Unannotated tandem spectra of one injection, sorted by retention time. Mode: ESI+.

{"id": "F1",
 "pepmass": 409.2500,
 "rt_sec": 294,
 "m_z": [93.0409, 95.0568, 145.0784, 147.0955, 156.0192, 157.0796, 169.0258, 175.0902, 183.0415, 188.0084, 269.1229, 281.1239, 282.1251, 293.1608, 321.1572, 322.1583, 391.2305, 409.2509],
 "y": [545, 489, 454, 565, 778, 616, 3266, 464, 601, 479, 505, 9999, 1357, 611, 7275, 1055, 459, 1014]}

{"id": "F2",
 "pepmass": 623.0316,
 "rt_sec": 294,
 "m_z": [289.9310, 290.9156, 291.9278, 331.9450, 351.9521, 393.9648, 413.9712, 415.9659, 455.9839, 457.9776, 475.9907, 477.9852, 540.0043, 541.0078, 558.0157, 623.0321],
 "y": [566, 434, 371, 884, 768, 1721, 1296, 1215, 1602, 560, 1865, 3328, 9247, 991, 2733, 9999]}

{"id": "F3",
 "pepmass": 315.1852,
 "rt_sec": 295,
 "m_z": [131.0612, 145.0418, 147.0580, 157.0433, 171.0600, 173.0752, 187.0928, 188.0958, 199.0937, 209.1144, 213.1104, 227.1270, 315.1852],
 "y": [642, 997, 864, 709, 1332, 463, 9999, 1310, 1449, 709, 1606, 540, 1078]}

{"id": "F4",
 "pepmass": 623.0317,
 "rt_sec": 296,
 "m_z": [289.9312, 291.9265, 329.9474, 331.9450, 351.9526, 353.9478, 393.9642, 395.9602, 413.9714, 415.9673, 455.9826, 457.9795, 475.9901, 477.9864, 540.0047, 541.0084, 558.0142, 623.0316],
 "y": [572, 439, 412, 1042, 936, 514, 2016, 412, 1287, 1420, 1773, 515, 1921, 3631, 9453, 1120, 3153, 9999]}

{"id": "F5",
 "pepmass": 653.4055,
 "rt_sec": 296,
 "m_z": [107.0588, 109.0736, 123.0910, 163.0179, 173.1109, 175.1290, 201.1465, 203.1259, 205.1431, 217.1425, 337.1686, 397.3044, 437.3349, 438.3408, 455.3463, 456.3506, 473.3592, 474.3622],
 "y": [846, 989, 1780, 1031, 1002, 848, 956, 824, 829, 2456, 1279, 1609, 1609, 892, 2619, 944, 9999, 3964]}

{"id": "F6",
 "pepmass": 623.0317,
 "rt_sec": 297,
 "m_z": [287.9372, 289.9298, 291.9267, 331.9437, 351.9523, 353.9465, 373.9576, 393.9646, 413.9699, 415.9662, 455.9828, 457.9806, 475.9890, 477.9860, 540.0037, 541.0070, 558.0148, 623.0320],
 "y": [459, 566, 438, 1292, 736, 547, 436, 1985, 1382, 1224, 1463, 682, 1864, 3182, 8455, 914, 3041, 9999]}

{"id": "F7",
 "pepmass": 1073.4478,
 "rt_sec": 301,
 "m_z": [155.0479, 277.0725, 281.0847, 367.1308, 437.3405, 449.1340, 453.1723, 539.2078, 557.2219, 625.2480, 643.2565, 711.2784, 729.3059, 797.3207, 798.3305, 815.3248, 883.3560, 1073.4484],
 "y": [270, 197, 215, 330, 200, 376, 356, 622, 410, 427, 448, 333, 186, 359, 194, 245, 262, 9999]}

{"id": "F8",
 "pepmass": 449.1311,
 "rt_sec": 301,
 "m_z": [121.0738, 173.1105, 175.1289, 201.1459, 299.0585, 300.0638, 301.0675, 449.1316],
 "y": [410, 475, 523, 401, 401, 9999, 2688, 8412]}

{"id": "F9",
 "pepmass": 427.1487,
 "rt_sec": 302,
 "m_z": [105.0060, 119.0233, 131.0245, 143.0261, 147.0211, 179.0654, 193.0831, 203.0677, 209.0790, 221.0797, 222.0825, 231.0652, 249.0767, 277.0734, 278.0771, 289.0748, 367.1251, 368.1284],
 "y": [530, 649, 1788, 690, 1201, 449, 525, 1125, 742, 3208, 643, 693, 956, 9999, 2092, 549, 1568, 545]}

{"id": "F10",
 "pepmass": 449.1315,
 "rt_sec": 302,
 "m_z": [93.0415, 105.0454, 119.0601, 121.0755, 135.0938, 172.0316, 177.1425, 215.1652, 221.0717, 227.1677, 243.1967, 300.0641, 301.0691, 301.2028, 417.1037, 446.3090, 447.3029, 449.1316],
 "y": [426, 432, 639, 846, 794, 975, 581, 503, 568, 503, 471, 9599, 2898, 452, 781, 432, 529, 9999]}

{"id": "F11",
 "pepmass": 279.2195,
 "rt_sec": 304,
 "m_z": [67.0213, 79.0229, 81.0382, 91.0243, 93.0409, 95.0565, 103.0270, 107.0577, 109.0735, 119.0224, 121.0746, 123.0908, 131.0252, 131.0612, 133.0778, 135.0924, 149.1093, 159.0963],
 "y": [4299, 1099, 8544, 2435, 1865, 9999, 1044, 2876, 3308, 1990, 2494, 900, 944, 1494, 1243, 2219, 1049, 811]}

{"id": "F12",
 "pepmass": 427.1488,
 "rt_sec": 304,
 "m_z": [105.0054, 119.0232, 131.0243, 143.0252, 147.0212, 193.0827, 203.0682, 207.0627, 209.0783, 221.0800, 222.0829, 231.0650, 249.0775, 277.0732, 278.0771, 289.0755, 367.1251, 368.1281],
 "y": [487, 603, 1576, 573, 1092, 423, 1063, 508, 679, 3073, 670, 612, 918, 9999, 1830, 470, 1827, 466]}

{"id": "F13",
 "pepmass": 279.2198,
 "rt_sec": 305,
 "m_z": [67.0207, 79.0224, 81.0388, 91.0243, 93.0408, 95.0563, 96.0593, 105.0417, 107.0581, 109.0745, 119.0594, 121.0749, 131.0614, 135.0560, 135.0933, 145.0780, 149.1100, 173.1116],
 "y": [3269, 2496, 8988, 836, 2174, 9999, 829, 1261, 1317, 2956, 959, 2178, 2527, 717, 1490, 1643, 1228, 790]}

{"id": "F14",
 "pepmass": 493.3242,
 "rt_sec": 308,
 "m_z": [111.0903, 121.0400, 135.0926, 137.0364, 147.0931, 161.1092, 171.0970, 181.0634, 191.0854, 215.0333, 371.2106, 435.2083, 449.3352, 453.3340, 463.2825, 490.3376, 491.3271, 493.3242],
 "y": [291, 322, 315, 254, 453, 291, 281, 260, 305, 555, 274, 260, 487, 415, 257, 823, 747, 9999]}

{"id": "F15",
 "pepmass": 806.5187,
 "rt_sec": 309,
 "m_z": [184.0560, 207.0825, 279.2182, 317.1977, 318.2040, 335.2131, 336.2144, 349.2266, 471.3425, 483.3008, 493.3199, 495.3377, 509.3196, 511.3041, 511.3347, 778.5195, 803.4932, 806.5172],
 "y": [97, 279, 145, 245, 103, 429, 101, 192, 151, 82, 162, 92, 160, 79, 92, 80, 90, 9999]}

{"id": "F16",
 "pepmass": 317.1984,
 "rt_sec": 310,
 "m_z": [95.0567, 105.0408, 107.0577, 109.0742, 119.0586, 121.0745, 133.0763, 135.0935, 145.0784, 147.0939, 159.0941, 215.1631, 216.1367, 224.1326, 225.1420, 234.1484, 315.1437, 317.1973],
 "y": [1435, 1488, 3313, 1465, 2224, 1593, 2389, 1293, 1315, 2553, 1345, 1683, 2179, 1405, 9999, 1562, 1360, 3635]}

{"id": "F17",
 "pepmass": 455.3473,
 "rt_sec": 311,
 "m_z": [109.0741, 119.0595, 121.0747, 133.0763, 135.0927, 147.0943, 149.1084, 161.1114, 163.1271, 175.1279, 177.1432, 187.1295, 189.1443, 201.1452, 203.1615, 205.1410, 215.1629, 409.3394],
 "y": [2214, 3586, 3813, 4187, 2320, 2829, 2242, 2890, 2365, 3432, 4741, 3340, 6601, 3818, 9999, 7089, 2646, 4231]}

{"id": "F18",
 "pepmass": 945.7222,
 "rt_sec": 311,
 "m_z": [187.1294, 189.1452, 203.1616, 205.1408, 206.1444, 207.1568, 249.1709, 313.2422, 409.3406, 410.3440, 427.3525, 428.3540, 437.3366, 438.3402, 455.3478, 456.3508, 471.3436, 473.3580],
 "y": [1056, 2629, 3110, 7563, 1115, 2702, 2236, 870, 9999, 3010, 2822, 781, 4023, 1268, 2756, 926, 1012, 1011]}

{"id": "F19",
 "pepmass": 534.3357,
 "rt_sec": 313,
 "m_z": [89.0296, 124.0546, 133.0612, 144.0538, 166.0697, 177.0920, 188.0837, 221.1210, 495.3405, 496.3450, 510.3444, 525.2858, 531.3272, 531.8276, 534.3354],
 "y": [226, 63, 402, 141, 93, 232, 58, 81, 218, 56, 58, 52, 120, 102, 9999]}

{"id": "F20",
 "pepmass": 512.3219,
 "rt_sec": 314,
 "m_z": [89.0297, 102.0393, 133.0616, 144.0542, 166.0693, 177.0921, 188.0847, 221.1220, 509.3131, 509.8139, 512.3218],
 "y": [225, 65, 334, 124, 116, 202, 56, 97, 146, 96, 9999]}

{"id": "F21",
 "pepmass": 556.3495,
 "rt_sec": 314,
 "m_z": [89.0296, 133.0616, 144.0534, 166.0689, 177.0921, 188.0849, 221.1225, 553.3417, 553.8420, 556.3492],
 "y": [198, 329, 150, 109, 220, 94, 80, 115, 90, 9999]}

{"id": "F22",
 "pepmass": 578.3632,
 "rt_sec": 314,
 "m_z": [89.0296, 124.0550, 133.0622, 144.0539, 166.0688, 177.0918, 188.0842, 210.0985, 221.1215, 575.3584, 575.8544, 576.3614, 578.3627],
 "y": [240, 60, 431, 220, 149, 247, 84, 60, 107, 133, 80, 72, 9999]}

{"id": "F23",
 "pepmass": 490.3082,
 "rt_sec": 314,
 "m_z": [89.0294, 102.0393, 124.0557, 133.0613, 144.0537, 155.0765, 166.0687, 177.0923, 188.0843, 221.1212, 481.2550, 487.2994, 487.8012, 488.3005, 490.3080],
 "y": [266, 63, 54, 401, 111, 51, 80, 215, 54, 87, 56, 168, 138, 52, 9999]}

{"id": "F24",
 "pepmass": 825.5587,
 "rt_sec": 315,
 "m_z": [825.5583],
 "y": [9999]}

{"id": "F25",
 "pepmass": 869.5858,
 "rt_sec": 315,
 "m_z": [133.0618, 869.5856],
 "y": [79, 9999]}

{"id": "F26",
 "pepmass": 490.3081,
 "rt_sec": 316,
 "m_z": [89.0296, 102.0394, 124.0550, 133.0618, 144.0543, 166.0689, 177.0923, 188.0840, 221.1235, 487.2997, 487.8005, 488.3076, 490.3079],
 "y": [237, 100, 64, 434, 150, 68, 249, 50, 55, 227, 164, 55, 9999]}

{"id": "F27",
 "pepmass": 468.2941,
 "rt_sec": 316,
 "m_z": [89.0298, 102.0396, 124.0553, 133.0619, 144.0534, 155.0771, 166.0686, 177.0916, 221.1227, 381.1869, 465.2874, 465.7855, 466.2895, 468.2938],
 "y": [389, 95, 91, 536, 149, 58, 70, 279, 70, 89, 264, 196, 63, 9999]}

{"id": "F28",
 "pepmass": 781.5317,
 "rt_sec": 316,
 "m_z": [781.5317],
 "y": [9999]}

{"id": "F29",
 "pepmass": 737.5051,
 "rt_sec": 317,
 "m_z": [737.5050],
 "y": [9999]}

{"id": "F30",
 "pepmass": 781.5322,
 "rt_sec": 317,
 "m_z": [781.5323],
 "y": [9999]}

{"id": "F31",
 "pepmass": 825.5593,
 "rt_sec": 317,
 "m_z": [825.5593],
 "y": [9999]}

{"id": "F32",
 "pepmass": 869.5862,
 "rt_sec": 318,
 "m_z": [133.0615, 869.5849],
 "y": [62, 9999]}

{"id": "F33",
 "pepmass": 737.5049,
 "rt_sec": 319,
 "m_z": [737.5049],
 "y": [9999]}

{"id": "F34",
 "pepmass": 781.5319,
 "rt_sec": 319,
 "m_z": [781.5318],
 "y": [9999]}

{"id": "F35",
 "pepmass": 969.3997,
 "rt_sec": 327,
 "m_z": [155.0485, 281.0878, 367.1300, 368.1347, 453.1693, 454.1750, 539.2096, 540.2112, 541.2101, 625.2462, 626.2499, 711.2862, 712.2882, 797.3239, 798.3264, 883.3627, 884.3674, 969.4008],
 "y": [102, 237, 411, 106, 500, 107, 631, 168, 61, 477, 110, 327, 131, 228, 95, 198, 93, 9999]}

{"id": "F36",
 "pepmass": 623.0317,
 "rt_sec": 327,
 "m_z": [289.9303, 290.9153, 331.9445, 351.9504, 393.9643, 395.9591, 413.9708, 415.9665, 455.9832, 457.9788, 475.9892, 477.9866, 540.0041, 541.0082, 558.0153, 559.0182, 623.0315],
 "y": [533, 374, 861, 774, 1678, 463, 940, 1010, 1602, 490, 1835, 3182, 8092, 1013, 2598, 405, 9999]}

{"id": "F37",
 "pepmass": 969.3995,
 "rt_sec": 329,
 "m_z": [155.0485, 195.0449, 281.0880, 282.0908, 367.1300, 453.1693, 454.1688, 539.2090, 540.2165, 625.2482, 626.2531, 711.2861, 712.2939, 797.3279, 798.3278, 883.3641, 884.3667, 969.4004],
 "y": [100, 67, 277, 69, 356, 518, 148, 573, 146, 387, 157, 355, 108, 223, 86, 220, 81, 9999]}

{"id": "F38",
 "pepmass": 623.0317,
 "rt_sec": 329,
 "m_z": [287.9348, 289.9323, 291.9280, 331.9444, 351.9503, 353.9464, 373.9580, 393.9640, 413.9720, 415.9660, 455.9841, 457.9793, 475.9895, 477.9860, 540.0042, 541.0089, 558.0153, 623.0323],
 "y": [366, 456, 432, 881, 573, 432, 416, 1780, 1109, 1070, 1729, 404, 1537, 3402, 8241, 900, 2897, 9999]}

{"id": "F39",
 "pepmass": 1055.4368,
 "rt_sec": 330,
 "m_z": [155.0497, 241.0913, 281.0897, 367.1295, 453.1682, 454.1723, 539.2079, 540.2120, 625.2462, 626.2568, 711.2880, 712.2885, 797.3264, 798.3379, 883.3598, 884.3629, 969.3972, 1055.4359],
 "y": [61, 60, 100, 199, 282, 51, 302, 98, 416, 93, 301, 103, 238, 72, 134, 63, 114, 9999]}

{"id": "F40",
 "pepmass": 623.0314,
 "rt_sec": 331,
 "m_z": [289.9305, 290.9174, 311.9364, 331.9465, 351.9502, 353.9467, 373.9568, 393.9631, 413.9720, 415.9660, 455.9843, 457.9772, 475.9896, 477.9855, 540.0040, 541.0062, 558.0159, 623.0309],
 "y": [574, 412, 411, 822, 707, 417, 439, 1976, 1121, 1183, 1657, 556, 2075, 3224, 8998, 946, 3125, 9999]}

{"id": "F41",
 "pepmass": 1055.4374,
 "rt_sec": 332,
 "m_z": [155.0484, 281.0873, 367.1292, 453.1697, 539.2089, 540.2103, 625.2466, 626.2484, 711.2867, 712.2916, 797.3258, 798.3234, 883.3647, 884.3693, 969.4002, 970.4007, 1055.4368],
 "y": [77, 123, 213, 316, 353, 90, 400, 113, 282, 89, 191, 70, 134, 51, 109, 54, 9999]}

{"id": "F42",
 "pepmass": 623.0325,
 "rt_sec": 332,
 "m_z": [269.9242, 289.9310, 329.9489, 331.9444, 351.9516, 393.9633, 413.9715, 415.9674, 455.9836, 457.9799, 475.9890, 477.9857, 540.0040, 541.0055, 558.0151, 623.0322],
 "y": [402, 394, 409, 857, 646, 1487, 1121, 895, 1613, 564, 1561, 2975, 8086, 713, 2564, 9999]}

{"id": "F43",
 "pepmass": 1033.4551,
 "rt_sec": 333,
 "m_z": [69.0003, 155.0483, 156.0519, 173.0609, 241.0919, 242.0956, 259.1041, 327.1341, 345.1439, 413.1752],
 "y": [501, 9999, 881, 484, 3217, 465, 646, 1941, 615, 638]}

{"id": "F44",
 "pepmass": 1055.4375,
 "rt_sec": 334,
 "m_z": [155.0481, 281.0884, 367.1285, 453.1690, 454.1717, 539.2081, 540.2119, 625.2470, 626.2503, 711.2870, 712.2912, 797.3234, 798.3295, 883.3638, 884.3662, 969.3984, 970.4012, 1055.4371],
 "y": [69, 138, 234, 299, 80, 374, 114, 374, 113, 316, 97, 190, 81, 131, 64, 120, 72, 9999]}

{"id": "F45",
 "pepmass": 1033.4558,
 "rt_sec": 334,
 "m_z": [69.0003, 155.0484, 156.0519, 173.0605, 241.0921, 242.0965, 259.1038, 327.1339, 345.1453, 413.1751],
 "y": [479, 9999, 836, 438, 3276, 462, 722, 1871, 807, 705]}

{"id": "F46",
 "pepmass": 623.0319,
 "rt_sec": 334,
 "m_z": [289.9324, 329.9513, 331.9442, 333.9404, 351.9520, 393.9648, 413.9722, 415.9662, 455.9824, 457.9776, 475.9904, 477.9852, 540.0038, 541.0064, 558.0157, 623.0315],
 "y": [632, 391, 882, 440, 775, 2078, 1151, 1172, 1599, 510, 1756, 3428, 8660, 906, 2725, 9999]}

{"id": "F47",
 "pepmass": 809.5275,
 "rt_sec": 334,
 "m_z": [95.0562, 133.0611, 184.0532, 257.1746, 279.2145, 293.1933, 295.2170, 297.2307, 339.2355, 347.2119, 483.3288, 497.3157, 805.5737, 806.3690, 806.5635, 807.4811, 809.5258],
 "y": [60, 73, 305, 58, 62, 68, 58, 68, 53, 73, 56, 87, 61, 61, 66, 166, 9999]}

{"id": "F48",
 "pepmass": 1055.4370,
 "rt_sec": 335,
 "m_z": [155.0478, 281.0851, 367.1276, 453.1683, 454.1694, 539.2074, 540.2136, 625.2474, 626.2537, 711.2886, 712.2891, 797.3209, 798.3228, 883.3636, 884.3651, 969.4025, 970.4035, 1055.4362],
 "y": [128, 200, 295, 292, 52, 446, 142, 424, 113, 357, 98, 258, 91, 189, 71, 157, 73, 9999]}

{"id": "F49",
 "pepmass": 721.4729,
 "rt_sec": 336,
 "m_z": [184.0536, 718.4572, 718.5184, 719.4711, 721.4724],
 "y": [62, 64, 54, 218, 9999]}

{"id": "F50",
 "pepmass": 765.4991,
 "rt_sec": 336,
 "m_z": [131.0444, 133.0621, 159.0971, 184.0546, 275.1885, 309.1989, 321.2287, 322.2418, 333.2276, 467.3114, 481.2874, 482.2943, 493.3286, 762.5075, 763.4390, 763.4919, 765.4988],
 "y": [56, 107, 59, 252, 51, 55, 57, 56, 57, 65, 111, 61, 73, 86, 69, 150, 9999]}

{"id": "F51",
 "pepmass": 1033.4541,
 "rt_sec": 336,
 "m_z": [69.0007, 155.0480, 156.0531, 201.1443, 241.0910, 259.1002, 279.2144, 327.1335, 345.1507, 413.1727, 589.3358, 1030.5664, 1030.6456, 1031.6337],
 "y": [630, 9999, 771, 430, 2719, 451, 462, 1438, 536, 929, 425, 514, 493, 1050]}

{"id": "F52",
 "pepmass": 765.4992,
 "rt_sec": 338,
 "m_z": [184.0538, 192.0516, 201.1442, 291.1801, 327.1572, 333.1898, 333.2295, 481.2914, 571.4710, 589.4680, 762.4782, 762.5306, 763.3682, 763.4760, 765.4987],
 "y": [658, 182, 234, 218, 197, 216, 284, 395, 216, 184, 316, 182, 353, 458, 9999]}

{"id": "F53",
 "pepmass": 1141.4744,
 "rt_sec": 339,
 "m_z": [155.0468, 281.0865, 367.1270, 453.1681, 454.1709, 539.2083, 625.2453, 698.3560, 711.2814, 712.2812, 797.3285, 798.3250, 883.3580, 884.3811, 969.3961, 1055.4408, 1056.4473, 1141.4747],
 "y": [104, 153, 136, 207, 60, 226, 263, 63, 224, 93, 247, 78, 152, 69, 131, 151, 73, 9999]}

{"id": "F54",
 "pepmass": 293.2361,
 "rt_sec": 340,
 "m_z": [67.0210, 79.0224, 81.0385, 91.0242, 93.0414, 95.0563, 105.0433, 107.0585, 109.0733, 119.0587, 121.0753, 131.0596, 133.0770, 135.0933, 145.0779, 149.1089, 159.0952, 163.1248],
 "y": [3408, 1172, 8446, 1621, 2671, 9999, 1666, 2176, 5156, 1110, 1388, 1949, 1233, 2071, 1399, 1133, 961, 1216]}

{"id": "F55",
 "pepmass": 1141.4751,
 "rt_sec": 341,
 "m_z": [473.3604, 507.3018, 539.2050, 698.3813, 711.2807, 797.3209, 883.3597, 1139.6829, 1141.4774],
 "y": [367, 250, 562, 257, 288, 278, 288, 391, 9999]}

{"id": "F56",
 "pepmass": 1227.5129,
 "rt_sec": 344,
 "m_z": [155.0491, 281.0853, 367.1320, 453.1689, 539.2085, 607.2534, 625.2509, 626.2532, 711.2861, 712.2857, 797.3132, 883.3600, 884.3608, 969.3948, 970.3800, 1055.4401, 1142.4771, 1227.5125],
 "y": [122, 81, 79, 118, 158, 115, 247, 73, 249, 80, 202, 167, 90, 85, 74, 112, 88, 9999]}

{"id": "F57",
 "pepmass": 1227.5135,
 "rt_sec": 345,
 "m_z": [155.0486, 241.0938, 242.0986, 281.0865, 317.1989, 327.1418, 367.1287, 539.2106, 607.2593, 625.2380, 626.2453, 711.2849, 797.3239, 883.3630, 969.4016, 970.3869, 1141.4679, 1227.5107],
 "y": [165, 146, 99, 97, 104, 97, 177, 374, 182, 235, 111, 337, 169, 159, 136, 125, 146, 9999]}

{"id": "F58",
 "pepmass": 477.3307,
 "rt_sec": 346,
 "m_z": [95.0566, 107.0585, 119.0598, 121.0765, 123.0161, 149.1111, 167.0126, 185.0231, 187.0938, 251.0320, 277.2048, 307.0985, 315.2177, 363.1622, 371.2169, 429.3339, 474.3312, 477.3286],
 "y": [1456, 755, 725, 720, 1088, 684, 2396, 1398, 571, 2978, 630, 3318, 636, 1296, 820, 796, 1481, 9999]}

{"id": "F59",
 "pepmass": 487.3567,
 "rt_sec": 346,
 "m_z": [95.0565, 119.0603, 135.0905, 137.1095, 147.0938, 177.1433, 301.2081, 317.1988, 381.3099, 423.3224, 424.3224, 427.3166, 469.3271, 470.3304, 471.3331, 485.1084, 485.3196, 487.3571],
 "y": [106, 83, 75, 79, 111, 76, 82, 78, 88, 508, 129, 98, 1628, 762, 187, 153, 145, 9999]}

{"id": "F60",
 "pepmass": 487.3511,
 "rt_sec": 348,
 "m_z": [177.1087, 381.3066, 423.3195, 424.3267, 427.3156, 469.3263, 470.3306, 471.3318, 485.1075, 487.3569],
 "y": [159, 242, 986, 332, 197, 3606, 1273, 168, 233, 9999]}

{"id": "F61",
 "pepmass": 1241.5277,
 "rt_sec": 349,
 "m_z": [155.0483, 281.0869, 367.1290, 453.1700, 539.2081, 553.2236, 625.2459, 639.2620, 711.2856, 725.2957, 797.3201, 811.3447, 812.3441, 883.3605, 897.3773, 969.3976, 1055.4294, 1241.5273],
 "y": [206, 239, 406, 413, 529, 281, 505, 326, 498, 380, 289, 469, 240, 262, 282, 213, 193, 9999]}

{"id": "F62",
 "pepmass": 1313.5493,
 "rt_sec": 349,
 "m_z": [155.0509, 241.0964, 281.0883, 327.1310, 437.3380, 453.1709, 539.2039, 625.2669, 661.3898, 711.2894, 797.3144, 883.3643, 1141.4734, 1313.5496],
 "y": [228, 106, 146, 112, 112, 169, 209, 112, 105, 186, 194, 183, 114, 9999]}

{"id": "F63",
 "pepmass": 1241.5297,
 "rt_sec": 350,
 "m_z": [281.0883, 367.1322, 453.1665, 539.2084, 553.2281, 625.2473, 639.2626, 640.2710, 711.2886, 725.3044, 797.3316, 811.3304, 883.3595, 897.3702, 898.3733, 969.3946, 983.4105, 1241.5292],
 "y": [231, 211, 294, 252, 265, 529, 388, 178, 236, 358, 289, 299, 208, 231, 201, 231, 234, 9999]}

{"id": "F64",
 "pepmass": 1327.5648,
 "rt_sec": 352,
 "m_z": [281.0848, 367.1301, 453.1728, 539.2067, 553.2234, 625.2448, 639.2653, 711.2842, 725.3002, 797.3280, 811.3389, 883.3603, 897.3794, 969.4022, 983.4170, 1055.4403, 1069.4463, 1327.5663],
 "y": [215, 310, 395, 437, 276, 400, 235, 358, 534, 357, 291, 276, 378, 310, 212, 226, 206, 9999]}

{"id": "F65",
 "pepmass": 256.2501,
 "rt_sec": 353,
 "m_z": [81.0374, 83.0550, 86.0314, 88.0474, 102.0633, 116.0807, 158.1300, 162.1064, 186.1647, 256.2492],
 "y": [152, 232, 174, 568, 1210, 234, 185, 212, 156, 9999]}

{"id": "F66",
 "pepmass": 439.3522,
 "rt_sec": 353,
 "m_z": [95.0565, 107.0577, 109.0734, 119.0592, 121.0751, 133.0772, 135.0928, 147.0943, 149.1097, 161.1098, 163.1263, 189.1450, 191.1604, 201.1462, 203.1616, 204.1654, 205.1770, 249.1699],
 "y": [1518, 1474, 1423, 1556, 2044, 2073, 2529, 2123, 2158, 1670, 1631, 4548, 6835, 1008, 9999, 2019, 2527, 1193]}

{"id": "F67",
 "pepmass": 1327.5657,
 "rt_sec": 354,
 "m_z": [155.0478, 195.0432, 367.1291, 453.1636, 539.2197, 625.2517, 626.2704, 639.2685, 711.2806, 797.3268, 798.3276, 811.3345, 883.3658, 897.3748, 969.3970, 983.4106, 1142.4574, 1327.5652],
 "y": [644, 237, 435, 442, 276, 555, 251, 478, 322, 354, 333, 817, 368, 598, 322, 467, 311, 9999]}

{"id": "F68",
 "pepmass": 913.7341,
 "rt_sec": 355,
 "m_z": [163.1276, 189.1443, 191.1608, 192.1637, 203.1619, 205.1772, 207.1564, 217.1780, 231.1974, 235.1535, 249.1708, 393.3453, 411.3559, 412.3604, 439.3512, 440.3552, 441.3603, 457.3620],
 "y": [1238, 848, 7563, 1310, 2988, 1393, 749, 669, 627, 545, 3181, 1209, 9999, 2624, 8573, 2602, 583, 1036]}

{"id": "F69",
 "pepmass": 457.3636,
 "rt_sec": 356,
 "m_z": [95.0563, 107.0578, 121.0756, 133.0772, 135.0933, 147.0930, 149.1092, 161.1110, 163.1273, 177.1434, 189.1443, 191.0872, 191.1614, 203.1621, 219.1947, 315.2217, 411.3554, 412.3579],
 "y": [3708, 4028, 4304, 3147, 3872, 3181, 9999, 2385, 8803, 2693, 4401, 2556, 3364, 6650, 2344, 7275, 6362, 2541]}

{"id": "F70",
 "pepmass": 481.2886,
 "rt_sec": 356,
 "m_z": [355.2159, 356.2189, 373.2251, 479.3401, 481.2886],
 "y": [4631, 1135, 248, 252, 9999]}

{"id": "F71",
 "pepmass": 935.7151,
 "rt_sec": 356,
 "m_z": [479.3461, 480.3493, 481.2897, 481.3530, 482.2934, 497.3575],
 "y": [9999, 3571, 2401, 535, 684, 584]}

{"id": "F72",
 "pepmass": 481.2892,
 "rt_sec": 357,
 "m_z": [355.2159, 356.2178, 373.2247, 479.3435, 481.2885],
 "y": [5512, 1199, 232, 416, 9999]}

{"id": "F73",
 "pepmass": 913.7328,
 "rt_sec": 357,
 "m_z": [163.1266, 189.1447, 191.1608, 192.1635, 203.1616, 205.1764, 207.1564, 217.1782, 235.1540, 247.1557, 249.1708, 393.3459, 411.3565, 412.3595, 439.3514, 440.3551, 441.3579, 457.3622],
 "y": [1161, 1073, 9345, 1416, 4065, 1507, 810, 733, 957, 646, 3125, 1225, 9999, 3174, 8207, 2744, 696, 953]}

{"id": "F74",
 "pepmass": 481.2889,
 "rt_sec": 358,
 "m_z": [355.2158, 356.2208, 357.2215, 373.2281, 479.3438, 481.2887],
 "y": [4577, 1198, 184, 245, 254, 9999]}

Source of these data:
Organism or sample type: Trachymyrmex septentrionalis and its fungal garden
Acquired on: impact HD
Study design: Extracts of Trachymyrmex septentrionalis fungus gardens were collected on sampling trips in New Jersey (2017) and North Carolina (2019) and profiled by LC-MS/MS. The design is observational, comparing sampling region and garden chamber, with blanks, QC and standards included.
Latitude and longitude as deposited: 34.58 N, 78.45 W
Extract: dichloromethane:methanol 2:1
Material: diseased trash pile
Dataset: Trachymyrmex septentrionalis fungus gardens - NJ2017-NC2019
